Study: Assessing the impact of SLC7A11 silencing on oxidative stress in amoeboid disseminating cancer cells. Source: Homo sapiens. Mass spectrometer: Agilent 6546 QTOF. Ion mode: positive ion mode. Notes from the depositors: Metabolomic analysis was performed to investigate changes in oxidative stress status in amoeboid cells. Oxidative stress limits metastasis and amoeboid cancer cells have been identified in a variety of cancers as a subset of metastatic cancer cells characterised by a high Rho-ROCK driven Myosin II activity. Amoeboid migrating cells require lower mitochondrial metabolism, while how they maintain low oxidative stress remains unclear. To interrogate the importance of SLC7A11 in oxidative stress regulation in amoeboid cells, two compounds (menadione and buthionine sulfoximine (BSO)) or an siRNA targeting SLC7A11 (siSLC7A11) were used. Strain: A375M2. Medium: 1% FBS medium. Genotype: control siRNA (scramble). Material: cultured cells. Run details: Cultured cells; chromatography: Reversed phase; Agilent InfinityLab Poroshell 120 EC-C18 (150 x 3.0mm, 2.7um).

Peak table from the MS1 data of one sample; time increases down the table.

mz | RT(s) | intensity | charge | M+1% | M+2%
241.079 | 256 | 2.0e4 | - | - | -
170.012 | 256 | 1.5e4 | - | - | -
192.998 | 256 | 1.4e4 | 1 | 22 | 24
283.212 | 256 | 1.3e4 | - | - | -
396.896 | 256 | 1.1e4 | - | - | -
254.998 | 256 | 1.0e4 | - | - | -
214.010 | 256 | 1.0e4 | - | - | -
389.049 | 256 | 9.3e3 | - | - | -
316.940 | 256 | 8.2e3 | - | - | -
167.019 | 256 | 7.7e3 | - | - | -
202.180 | 256 | 7.4e3 | - | - | -
154.034 | 256 | 7.2e3 | - | - | -
434.941 | 256 | 6.1e3 | - | - | -
113.008 | 256 | 5.2e3 | - | - | -
417.962 | 256 | 5.1e3 | - | - | -
252.964 | 256 | 5.1e3 | - | - | -
123.055 | 257 | 2.5e4 | - | - | -
106.065 | 257 | 2.5e4 | - | - | -
406.028 | 257 | 2.1e4 | 1 | 41 | -
363.092 | 257 | 2.1e4 | 1 | 17 | -
123.067 | 257 | 1.2e4 | - | - | -
272.160 | 257 | 1.2e4 | - | - | -
209.128 | 257 | 1.0e4 | - | - | -
331.014 | 257 | 9.4e3 | 1 | 30 | -
105.044 | 257 | 9.3e3 | - | - | -
373.987 | 257 | 8.9e3 | - | - | -
375.977 | 257 | 8.2e3 | - | - | -
219.097 | 257 | 8.1e3 | - | - | -
100.011 | 257 | 8.1e3 | - | - | -
230.981 | 257 | 8.0e3 | - | - | -
341.110 | 257 | 7.8e3 | - | - | -
390.064 | 257 | 7.2e3 | - | - | -
248.031 | 257 | 6.8e3 | - | - | -
116.034 | 257 | 6.7e3 | - | - | -
313.063 | 257 | 6.6e3 | - | - | -
428.010 | 257 | 6.3e3 | - | - | -
139.002 | 257 | 6.2e3 | - | - | -
122.060 | 257 | 5.9e3 | - | - | -
107.072 | 257 | 5.9e3 | - | - | -
211.008 | 257 | 5.6e3 | - | - | -
262.128 | 257 | 5.4e3 | - | - | -
116.070 | 257 | 5.2e3 | - | - | -
456.925 | 257 | 4.9e3 | - | - | -
158.153 | 258 | 2.4e4 | - | - | -
186.021 | 258 | 2.2e4 | - | - | -
156.076 | 258 | 1.5e4 | - | - | -
105.000 | 258 | 1.4e4 | - | - | -
428.926 | 258 | 1.4e4 | - | - | -
423.007 | 258 | 1.3e4 | - | - | -
110.071 | 258 | 1.2e4 | - | - | -
204.032 | 258 | 1.2e4 | - | - | -
112.021 | 258 | 1.1e4 | - | - | -
116.089 | 258 | 1.1e4 | - | - | -
272.019 | 258 | 1.1e4 | - | - | -
405.026 | 258 | 9.6e3 | - | - | -
230.989 | 258 | 9.6e3 | - | - | -
111.007 | 258 | 8.7e3 | - | - | -
250.037 | 258 | 8.4e3 | - | - | -
258.979 | 258 | 8.2e3 | - | - | -
392.955 | 258 | 7.7e3 | - | - | -
451.006 | 258 | 7.5e3 | - | - | -
368.973 | 258 | 7.2e3 | - | - | -
269.110 | 258 | 6.8e3 | - | - | -
128.034 | 258 | 6.6e3 | - | - | -
140.016 | 258 | 6.6e3 | - | - | -
390.055 | 258 | 6.5e3 | - | - | -
509.041 | 258 | 6.5e3 | - | - | -
464.063 | 258 | 6.3e3 | - | - | -
229.154 | 258 | 5.8e3 | - | - | -
137.046 | 258 | 5.8e3 | - | - | -
444.988 | 258 | 5.5e3 | - | - | -
446.082 | 258 | 5.3e3 | - | - | -
158.026 | 258 | 5.2e3 | - | - | -
444.891 | 258 | 4.9e3 | - | - | -
241.154 | 259 | 2.6e4 | 1 | 22 | -
481.042 | 259 | 1.6e4 | - | - | -
424.101 | 259 | 1.1e4 | - | - | -
524.191 | 259 | 1.1e4 | - | - | -
492.977 | 259 | 1.0e4 | - | - | -
449.013 | 259 | 8.8e3 | - | - | -
465.066 | 259 | 6.3e3 | - | - | -
302.171 | 259 | 5.8e3 | - | - | -
470.995 | 260 | 1.4e4 | 1 | 15 | -
284.007 | 260 | 1.1e4 | - | - | -
539.078 | 260 | 8.0e3 | - | - | -
567.076 | 260 | 6.6e3 | - | - | -
514.960 | 260 | 6.0e3 | - | - | -
130.097 | 260 | 5.7e3 | - | - | -
715.044 | 260 | 4.9e3 | - | - | -
486.961 | 261 | 1.9e4 | 1 | 17 | -
217.014 | 261 | 1.5e4 | - | - | -
449.005 | 261 | 1.1e4 | - | - | -
311.007 | 261 | 7.3e3 | - | - | -
160.982 | 261 | 6.9e3 | - | - | -
523.111 | 261 | 6.3e3 | - | - | -
183.112 | 261 | 5.9e3 | - | - | -
374.916 | 261 | 5.9e3 | - | - | -
684.904 | 261 | 5.7e3 | - | - | -
304.987 | 261 | 5.5e3 | - | - | -
178.016 | 261 | 5.3e3 | - | - | -
273.038 | 262 | 2.6e4 | 1 | 21 | 18
418.058 | 262 | 1.9e4 | - | - | -
167.996 | 262 | 1.8e4 | - | - | -
140.001 | 262 | 1.6e4 | - | - | -
121.991 | 262 | 1.2e4 | - | - | -
327.982 | 262 | 1.1e4 | 1 | 22 | -
450.992 | 262 | 1.1e4 | - | - | -
174.013 | 262 | 9.7e3 | - | - | -
402.081 | 262 | 9.4e3 | 1 | 34 | -
502.927 | 262 | 7.8e3 | - | - | -
508.943 | 262 | 7.3e3 | - | - | -
235.074 | 262 | 6.9e3 | - | - | -
662.922 | 262 | 6.8e3 | - | - | -
473.001 | 262 | 6.2e3 | - | - | -
214.002 | 262 | 6.1e3 | - | - | -
209.058 | 262 | 5.3e3 | - | - | -
125.071 | 262 | 5.2e3 | - | - | -
365.941 | 263 | 9.8e3 | - | - | -
381.907 | 263 | 9.1e3 | - | - | -
257.056 | 263 | 7.8e3 | - | - | -
640.942 | 263 | 7.2e3 | - | - | -
489.099 | 263 | 6.6e3 | - | - | -
198.024 | 263 | 5.5e3 | - | - | -
368.075 | 263 | 5.1e3 | - | - | -
143.081 | 264 | 1.8e4 | - | - | -
127.086 | 264 | 8.9e3 | - | - | -
401.008 | 264 | 8.2e3 | - | - | -
215.102 | 264 | 7.4e3 | - | - | -
489.094 | 264 | 6.3e3 | - | - | -
280.091 | 264 | 6.0e3 | - | - | -
173.091 | 264 | 5.1e3 | - | - | -
414.997 | 265 | 2.4e4 | 1 | 15 | -
245.050 | 265 | 2.1e4 | 1 | 16 | -
127.062 | 265 | 1.1e4 | - | - | -
241.118 | 265 | 9.8e3 | - | - | -
100.039 | 265 | 8.4e3 | - | - | -
239.042 | 265 | 7.6e3 | - | - | -
127.050 | 265 | 5.9e3 | - | - | -
452.944 | 265 | 5.8e3 | - | - | -
343.233 | 265 | 5.0e3 | - | - | -
101.071 | 266 | 1.4e4 | - | - | -
143.117 | 266 | 1.3e4 | - | - | -
436.978 | 266 | 1.2e4 | 1 | 18 | -
239.033 | 266 | 1.0e4 | - | - | -
153.102 | 266 | 9.5e3 | - | - | -
237.084 | 266 | 6.2e3 | - | - | -
129.138 | 266 | 5.8e3 | - | - | -
399.020 | 266 | 5.7e3 | - | - | -
376.904 | 266 | 5.1e3 | - | - | -
458.960 | 267 | 5.1e3 | - | - | -
348.121 | 272 | 8.3e3 | 1 | 21 | -
136.931 | 275 | 1.1e4 | - | - | -
196.917 | 275 | 1.1e4 | - | - | -
264.898 | 275 | 6.5e3 | - | - | -
610.806 | 276 | 8.6e3 | - | - | -
366.040 | 278 | 6.6e3 | - | - | -
923.016 | 278 | 5.0e3 | - | - | -
626.778 | 279 | 5.6e3 | - | - | -
102.943 | 280 | 8.0e3 | - | - | -
194.044 | 280 | 4.9e3 | - | - | -
100.963 | 281 | 5.8e3 | - | - | -
212.053 | 283 | 6.4e3 | - | - | -
230.890 | 285 | 1.1e4 | - | - | -
535.986 | 286 | 9.3e3 | 1 | 26 | -
253.079 | 287 | 1.7e4 | 1 | 16 | -
360.024 | 288 | 6.4e3 | 1 | 32 | -
158.968 | 289 | 8.4e3 | - | - | -
345.061 | 290 | 9.8e3 | - | - | -
610.806 | 290 | 9.7e3 | - | - | -
258.882 | 291 | 1.1e4 | - | - | -
444.800 | 291 | 5.4e3 | - | - | -
231.097 | 292 | 8.5e3 | - | - | -
128.070 | 293 | 5.6e3 | - | - | -
185.100 | 293 | 5.1e3 | - | - | -
157.097 | 294 | 5.4e3 | - | - | -
510.829 | 295 | 7.2e3 | - | - | -
642.738 | 296 | 5.3e3 | - | - | -
322.076 | 296 | 5.2e3 | - | - | -
214.927 | 298 | 1.6e4 | - | - | -
574.835 | 302 | 5.3e3 | - | - | -
604.791 | 304 | 9.8e3 | - | - | -
112.050 | 304 | 5.0e3 | - | - | -
140.950 | 305 | 1.5e4 | - | - | -
376.904 | 305 | 6.4e3 | - | - | -
236.910 | 305 | 6.1e3 | - | - | -
557.967 | 305 | 5.1e3 | - | - | -
120.052 | 308 | 7.9e3 | - | - | -
352.339 | 310 | 1.0e4 | - | - | -
395.991 | 311 | 7.8e3 | - | - | -
198.918 | 312 | 5.2e3 | - | - | -
450.811 | 313 | 1.2e4 | - | - | -
103.054 | 314 | 1.1e4 | - | - | -
327.079 | 314 | 9.3e3 | - | - | -
648.753 | 315 | 5.6e3 | - | - | -
123.051 | 316 | 1.0e4 | - | - | -
218.889 | 317 | 1.2e4 | - | - | -
109.064 | 317 | 8.9e3 | - | - | -
107.049 | 318 | 1.2e4 | - | - | -
118.065 | 318 | 1.2e4 | - | - | -
199.941 | 318 | 6.8e3 | - | - | -
166.058 | 318 | 6.4e3 | - | - | -
215.921 | 318 | 5.0e3 | - | - | -
137.059 | 319 | 8.6e3 | - | - | -
374.916 | 322 | 8.9e3 | - | - | -
121.064 | 323 | 1.6e4 | - | - | -
105.044 | 323 | 1.2e4 | - | - | -
200.938 | 323 | 7.2e3 | - | - | -
943.988 | 323 | 6.3e3 | - | - | -
356.884 | 323 | 5.1e3 | - | - | -
226.044 | 324 | 5.4e3 | - | - | -
304.949 | 325 | 8.7e3 | - | - | -
342.896 | 325 | 7.1e3 | - | - | -
204.063 | 326 | 1.1e4 | 1 | 20 | -
158.969 | 326 | 9.0e3 | - | - | -
165.063 | 326 | 5.2e3 | - | - | -
117.931 | 328 | 1.1e4 | - | - | -
802.734 | 328 | 5.0e3 | - | - | -
632.779 | 328 | 5.0e3 | - | - | -
374.904 | 329 | 1.8e4 | - | - | -
923.009 | 329 | 6.7e3 | - | - | -
418.868 | 329 | 6.1e3 | - | - | -
648.755 | 329 | 6.1e3 | - | - | -
406.853 | 329 | 6.1e3 | - | - | -
326.931 | 329 | 5.9e3 | - | - | -
959.963 | 330 | 1.0e4 | - | - | -
118.928 | 330 | 7.3e3 | - | - | -
376.906 | 331 | 6.6e3 | - | - | -
944.001 | 331 | 4.9e3 | - | - | -
180.930 | 332 | 2.1e4 | - | - | -
118.947 | 334 | 6.8e3 | - | - | -
394.852 | 336 | 7.3e3 | - | - | -
212.879 | 336 | 6.5e3 | - | - | -
590.803 | 337 | 1.1e4 | - | - | -
396.886 | 337 | 9.0e3 | - | - | -
252.865 | 337 | 6.5e3 | - | - | -
436.822 | 338 | 5.9e3 | - | - | -
396.902 | 340 | 5.5e3 | - | - | -
236.909 | 341 | 6.0e3 | - | - | -
109.942 | 341 | 5.0e3 | - | - | -
648.754 | 342 | 5.7e3 | - | - | -
588.824 | 343 | 1.1e4 | - | - | -
566.845 | 344 | 1.5e4 | - | - | -
352.873 | 344 | 5.6e3 | - | - | -
414.854 | 345 | 6.1e3 | - | - | -
302.892 | 346 | 1.8e4 | - | - | -
642.742 | 348 | 6.4e3 | - | - | -
236.910 | 349 | 5.1e3 | - | - | -
121.051 | 350 | 2.2e4 | - | - | -
418.868 | 350 | 6.5e3 | - | - | -
632.788 | 352 | 8.2e3 | - | - | -
218.910 | 352 | 7.7e3 | - | - | -
959.967 | 353 | 5.6e3 | - | - | -
183.112 | 354 | 9.2e3 | - | - | -
314.879 | 356 | 6.0e3 | - | - | -
354.887 | 357 | 6.6e3 | - | - | -
802.731 | 357 | 5.8e3 | - | - | -
150.058 | 357 | 5.2e3 | - | - | -
220.944 | 358 | 5.3e3 | - | - | -
780.755 | 358 | 4.9e3 | - | - | -
352.898 | 359 | 1.1e4 | 1 | 21 | 31
240.921 | 359 | 6.4e3 | - | - | -
139.000 | 359 | 5.5e3 | - | - | -
368.875 | 360 | 1.7e4 | - | - | -
154.965 | 360 | 1.5e4 | - | - | -
133.032 | 360 | 6.9e3 | - | - | -
110.975 | 361 | 2.1e4 | - | - | -
352.910 | 361 | 1.6e4 | - | - | -
396.829 | 361 | 5.4e3 | - | - | -
104.052 | 361 | 5.0e3 | - | - | -
604.792 | 362 | 8.5e3 | - | - | -
314.951 | 363 | 7.5e3 | - | - | -
136.024 | 363 | 5.6e3 | - | - | -
764.784 | 363 | 5.1e3 | - | - | -
922.008 | 364 | 2.6e4 | - | - | -
574.826 | 364 | 5.1e3 | - | - | -
552.856 | 365 | 8.9e3 | - | - | -
764.789 | 365 | 4.9e3 | - | - | -
209.101 | 367 | 5.6e3 | - | - | -
174.878 | 367 | 5.0e3 | - | - | -
398.874 | 368 | 1.5e4 | - | - | -
201.123 | 369 | 1.2e4 | 1 | 16 | -
654.770 | 369 | 5.3e3 | - | - | -
943.989 | 371 | 5.9e3 | 1 | 53 | -
196.916 | 372 | 1.3e4 | - | - | -
200.938 | 372 | 9.0e3 | - | - | -
372.871 | 373 | 1.1e4 | - | - | -
226.897 | 373 | 7.1e3 | - | - | -
224.886 | 373 | 6.4e3 | - | - | -
626.771 | 374 | 8.1e3 | - | - | -
944.002 | 376 | 5.6e3 | - | - | -
414.840 | 377 | 2.0e4 | - | - | -
418.869 | 377 | 5.3e3 | - | - | -
295.033 | 378 | 8.9e3 | - | - | -
251.069 | 380 | 1.4e4 | - | - | -
959.963 | 380 | 9.6e3 | 1 | 30 | -
273.038 | 380 | 5.7e3 | - | - | -
152.037 | 380 | 5.5e3 | - | - | -
214.927 | 381 | 1.8e4 | - | - | -
289.016 | 381 | 1.3e4 | 1 | 19 | -
273.051 | 382 | 1.5e4 | - | - | -
464.979 | 382 | 5.6e3 | - | - | -
334.864 | 382 | 5.2e3 | - | - | -
298.870 | 383 | 1.6e4 | - | - | -
278.906 | 383 | 1.5e4 | - | - | -
304.887 | 383 | 7.2e3 | - | - | -
612.783 | 384 | 5.9e3 | - | - | -
326.868 | 385 | 5.1e3 | - | - | -
356.885 | 387 | 5.6e3 | - | - | -
376.907 | 389 | 7.4e3 | - | - | -
209.102 | 392 | 6.3e3 | - | - | -
272.160 | 392 | 5.9e3 | - | - | -
406.853 | 392 | 5.0e3 | - | - | -
396.898 | 393 | 8.6e3 | - | - | -
150.055 | 393 | 6.3e3 | - | - | -
923.010 | 394 | 6.7e3 | - | - | -
236.910 | 396 | 6.3e3 | - | - | -
396.892 | 398 | 8.2e3 | - | - | -
233.891 | 398 | 6.1e3 | - | - | -
943.989 | 400 | 6.9e3 | - | - | -
209.101 | 403 | 7.8e3 | - | - | -
434.845 | 404 | 1.8e4 | - | - | -
410.818 | 405 | 8.2e3 | - | - | -
296.917 | 406 | 6.7e3 | - | - | -
255.108 | 406 | 6.1e3 | - | - | -
510.827 | 407 | 9.1e3 | - | - | -
113.071 | 408 | 9.1e3 | - | - | -
574.836 | 408 | 6.6e3 | - | - | -
223.068 | 409 | 9.7e3 | - | - | -
201.087 | 409 | 6.8e3 | - | - | -
654.770 | 410 | 5.1e3 | - | - | -
129.138 | 412 | 5.5e3 | - | - | -
440.861 | 413 | 8.6e3 | - | - | -
648.754 | 413 | 5.4e3 | - | - | -
456.827 | 414 | 1.2e4 | - | - | -
246.945 | 414 | 5.1e3 | - | - | -
626.779 | 415 | 5.5e3 | - | - | -
126.936 | 418 | 1.0e4 | - | - | -
420.856 | 419 | 9.8e3 | - | - | -
943.989 | 420 | 5.8e3 | - | - | -
110.008 | 421 | 8.0e3 | - | - | -
282.893 | 421 | 8.0e3 | - | - | -
352.934 | 421 | 5.2e3 | - | - | -
632.795 | 423 | 5.8e3 | - | - | -
246.945 | 423 | 5.4e3 | - | - | -
626.775 | 424 | 7.0e3 | - | - | -
215.016 | 425 | 8.3e3 | - | - | -
406.944 | 426 | 7.1e3 | - | - | -
604.796 | 427 | 7.0e3 | - | - | -
356.895 | 428 | 5.1e3 | - | - | -
268.916 | 430 | 6.6e3 | - | - | -
380.868 | 430 | 6.5e3 | - | - | -
252.144 | 431 | 7.5e3 | - | - | -
418.867 | 431 | 5.4e3 | - | - | -
228.924 | 433 | 1.0e4 | - | - | -
959.964 | 433 | 7.1e3 | 1 | 28 | -
286.914 | 433 | 5.0e3 | - | - | -
545.948 | 434 | 1.1e4 | - | - | -
567.930 | 434 | 9.0e3 | - | - | -
320.852 | 434 | 4.9e3 | - | - | -
529.983 | 435 | 7.4e3 | - | - | -
236.910 | 435 | 6.5e3 | - | - | -
508.002 | 437 | 1.2e4 | - | - | -
127.072 | 437 | 8.5e3 | - | - | -
721.912 | 437 | 5.8e3 | - | - | -
216.897 | 437 | 5.6e3 | - | - | -
271.213 | 438 | 1.9e4 | - | - | -
152.056 | 438 | 1.6e4 | - | - | -
112.050 | 438 | 1.5e4 | - | - | -
271.126 | 438 | 1.5e4 | - | - | -
465.207 | 438 | 1.5e4 | - | - | -
686.097 | 438 | 1.4e4 | 1 | 40 | -
428.035 | 438 | 1.3e4 | - | - | -
535.987 | 438 | 1.2e4 | - | - | -
542.067 | 438 | 1.2e4 | - | - | -
102.091 | 438 | 1.1e4 | - | - | -
158.153 | 438 | 9.9e3 | - | - | -
564.049 | 438 | 9.6e3 | - | - | -
236.148 | 438 | 9.4e3 | - | - | -
228.084 | 438 | 8.3e3 | - | - | -
465.984 | 438 | 8.3e3 | - | - | -
424.101 | 438 | 8.1e3 | - | - | -
241.116 | 438 | 8.1e3 | - | - | -
212.054 | 438 | 8.1e3 | - | - | -
266.110 | 438 | 7.7e3 | - | - | -
225.084 | 438 | 7.3e3 | - | - | -
580.014 | 438 | 7.2e3 | - | - | -
144.065 | 438 | 7.0e3 | - | - | -
242.099 | 438 | 6.9e3 | - | - | -
524.057 | 438 | 6.4e3 | - | - | -
256.115 | 438 | 5.7e3 | - | - | -
204.063 | 438 | 5.6e3 | - | - | -
348.069 | 438 | 5.3e3 | - | - | -
118.086 | 438 | 5.0e3 | - | - | -
121.064 | 439 | 2.6e4 | - | - | -
110.060 | 439 | 2.4e4 | - | - | -
156.076 | 439 | 2.4e4 | - | - | -
143.081 | 439 | 2.2e4 | - | - | -
322.076 | 439 | 2.2e4 | - | - | -
128.070 | 439 | 2.1e4 | - | - | -
107.049 | 439 | 1.8e4 | - | - | -
